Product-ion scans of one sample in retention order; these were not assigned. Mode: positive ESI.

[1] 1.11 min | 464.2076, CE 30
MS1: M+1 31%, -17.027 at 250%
ion at 54.9633, 50
ion at 91.0548, 100
ion at 92.1008, 97
ion at 92.1056, 80
ion at 94.0291, 62
ion at 133.9615, 56
ion at 196.1386, 59
ion at 199.2098, 59
ion at 231.1339, 66
ion at 400.8257, 70

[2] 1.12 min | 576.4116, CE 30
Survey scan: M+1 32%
ion at 76.0717, 74
ion at 79.1089, 76
ion at 89.0606, 100
ion at 92.1015, 84
ion at 291.0696, 83

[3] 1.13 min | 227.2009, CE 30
ion at 69.0710, 54
ion at 81.0709, 62
ion at 84.0814, 62
ion at 95.0864, 65
ion at 104.9248, 44
ion at 121.1018, 50
ion at 123.0808, 100
ion at 127.1230, 64
ion at 135.1166, 54
ion at 143.1538, 55

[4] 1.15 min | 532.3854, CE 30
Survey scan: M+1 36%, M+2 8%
ion at 52.9098, 41
ion at 89.0604, 100
ion at 92.1030, 63
ion at 409.0028, 58

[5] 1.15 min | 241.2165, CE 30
ion at 92.1008, 26
ion at 92.1057, 20
ion at 95.0863, 28
ion at 98.9758, 100
ion at 99.9865, 16
ion at 116.9864, 56
ion at 140.0017, 17

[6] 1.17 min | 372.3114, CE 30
ion at 64.9810, 29
ion at 85.0291, 100
ion at 303.8972, 33
ion at 372.3105, 60

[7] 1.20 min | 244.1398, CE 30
ion at 101.0088, 42
ion at 119.0192, 100
ion at 121.9535, 19
ion at 137.0301, 20
ion at 142.0354, 38
ion at 161.0660, 85
ion at 179.0766, 40
ion at 200.1295, 19
ion at 226.1804, 19

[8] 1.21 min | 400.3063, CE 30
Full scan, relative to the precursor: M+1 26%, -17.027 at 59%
ion at 54.9992, 47
ion at 56.8968, 48
ion at 59.0613, 64
ion at 92.1013, 100
ion at 287.0324, 71
ion at 353.1199, 81

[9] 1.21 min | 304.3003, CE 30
ion at 56.9966, 30
ion at 92.1033, 85
ion at 93.0427, 32
ion at 119.0881, 42
ion at 304.2990, 100

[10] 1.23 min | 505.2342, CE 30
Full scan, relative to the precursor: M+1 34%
ion at 59.0614, 100
ion at 131.8881, 16
ion at 185.1284, 17
ion at 385.1928, 17
ion at 393.0623, 18

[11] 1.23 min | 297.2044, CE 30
ion at 52.5001, 29
ion at 92.1034, 100
ion at 151.5353, 34
ion at 171.6987, 35
ion at 245.8805, 48

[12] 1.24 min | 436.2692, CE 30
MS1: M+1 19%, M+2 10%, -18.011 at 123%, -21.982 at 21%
ion at 51.0569, 32
ion at 92.1016, 42
ion at 104.8784, 41
ion at 162.9508, 47
ion at 209.1169, 100
ion at 349.7975, 44

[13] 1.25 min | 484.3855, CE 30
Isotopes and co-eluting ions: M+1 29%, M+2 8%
ion at 59.0613, 57
ion at 88.1129, 72
ion at 89.0602, 100
ion at 92.1002, 74
ion at 92.1050, 75
ion at 135.0804, 79
ion at 142.1286, 56

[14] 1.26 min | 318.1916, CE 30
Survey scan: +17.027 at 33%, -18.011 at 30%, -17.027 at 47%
ion at 52.8982, 62
ion at 83.0510, 90
ion at 92.1022, 94
ion at 122.1600, 82
ion at 129.8980, 76
ion at 151.9839, 82
ion at 192.1211, 83
ion at 216.2268, 79
ion at 241.1195, 100

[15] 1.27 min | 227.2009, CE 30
ion at 80.9038, 58
ion at 84.0813, 94
ion at 92.1037, 75
ion at 109.0656, 61
ion at 109.1020, 84
ion at 121.1016, 87
ion at 123.0810, 100
ion at 123.1174, 55
ion at 127.1232, 100
ion at 143.1548, 63
ion at 183.9800, 58
ion at 216.0553, 52

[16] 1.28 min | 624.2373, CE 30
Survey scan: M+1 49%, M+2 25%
ion at 64.9829, 50
ion at 92.1031, 100
ion at 168.1407, 78
ion at 225.0426, 96
ion at 239.0951, 98
ion at 388.9757, 69
ion at 613.3434, 79

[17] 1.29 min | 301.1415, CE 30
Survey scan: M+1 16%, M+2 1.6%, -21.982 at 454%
ion at 51.6192, 59
ion at 59.5216, 64
ion at 109.1023, 88
ion at 189.1181, 86
ion at 301.1393, 100

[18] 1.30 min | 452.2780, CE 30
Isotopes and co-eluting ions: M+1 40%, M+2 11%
ion at 98.9135, 90
ion at 120.8797, 96
ion at 174.1055, 100
ion at 343.0904, 98

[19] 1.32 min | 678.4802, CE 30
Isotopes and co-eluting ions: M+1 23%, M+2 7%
ion at 53.2790, 61
ion at 55.3844, 61
ion at 58.4275, 59
ion at 58.6838, 51
ion at 69.6226, 67
ion at 70.1245, 56
ion at 71.5173, 59
ion at 92.1011, 100
ion at 500.3371, 73
ion at 531.7722, 61

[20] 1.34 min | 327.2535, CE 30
ion at 98.9848, 100
ion at 112.0762, 42
ion at 164.8056, 45
ion at 292.7270, 62

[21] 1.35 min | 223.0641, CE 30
ion at 64.9184, 10
ion at 92.1044, 21
ion at 149.0236, 100
ion at 161.8248, 10

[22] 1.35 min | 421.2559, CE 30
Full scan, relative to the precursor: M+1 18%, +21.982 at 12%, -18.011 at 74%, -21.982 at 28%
ion at 52.0271, 25
ion at 59.0613, 100
ion at 282.9691, 62
ion at 335.9437, 41
ion at 414.1995, 40

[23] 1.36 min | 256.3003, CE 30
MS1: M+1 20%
ion at 92.1045, 3
ion at 256.2999, 100

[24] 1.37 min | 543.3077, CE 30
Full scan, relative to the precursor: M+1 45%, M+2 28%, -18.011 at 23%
ion at 59.0613, 100
ion at 69.0781, 17
ion at 202.7710, 21
ion at 271.0765, 20
ion at 511.7254, 22

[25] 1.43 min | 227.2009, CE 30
ion at 57.0708, 44
ion at 58.9770, 25
ion at 73.0218, 38
ion at 84.0816, 41
ion at 85.0653, 34
ion at 92.1042, 31
ion at 99.0815, 30
ion at 121.1016, 39
ion at 123.0808, 63
ion at 202.1753, 32
ion at 227.2007, 100

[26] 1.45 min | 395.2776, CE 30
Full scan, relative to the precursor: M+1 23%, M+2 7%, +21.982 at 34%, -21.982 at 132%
ion at 53.7807, 24
ion at 70.8278, 31
ion at 73.2803, 24
ion at 84.3808, 27
ion at 86.1325, 29
ion at 92.1006, 45
ion at 92.1054, 44
ion at 124.2985, 27
ion at 138.4915, 35
ion at 395.2751, 100

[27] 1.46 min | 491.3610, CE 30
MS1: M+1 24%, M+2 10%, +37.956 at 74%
ion at 59.0613, 64
ion at 77.1066, 18
ion at 184.0734, 100
ion at 317.1100, 22
ion at 380.2973, 23

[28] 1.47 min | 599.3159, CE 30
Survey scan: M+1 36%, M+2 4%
ion at 59.0613, 100
ion at 281.6895, 16
ion at 336.1313, 21
ion at 531.1364, 20

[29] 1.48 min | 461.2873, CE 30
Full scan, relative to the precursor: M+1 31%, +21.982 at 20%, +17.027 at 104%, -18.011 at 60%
ion at 52.0461, 20
ion at 59.0612, 100
ion at 97.0004, 23
ion at 104.0511, 25
ion at 113.1495, 27
ion at 119.9358, 22
ion at 181.8477, 24
ion at 269.0418, 26
ion at 385.0277, 27

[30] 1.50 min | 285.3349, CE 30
ion at 104.0591, 7
ion at 127.1471, 8
ion at 139.8535, 9
ion at 285.3344, 100

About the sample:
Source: Homo sapiens
Mass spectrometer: Thermo Q Exactive Orbitrap
Run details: strain: A375; material: melanoma cells; method: positive ion mode, C18 reversed phase; extract: methanol; chromatography: Reversed phase; Phenomenex Kinetex C18 (30 x 2.1mm,1.7 um)
Title: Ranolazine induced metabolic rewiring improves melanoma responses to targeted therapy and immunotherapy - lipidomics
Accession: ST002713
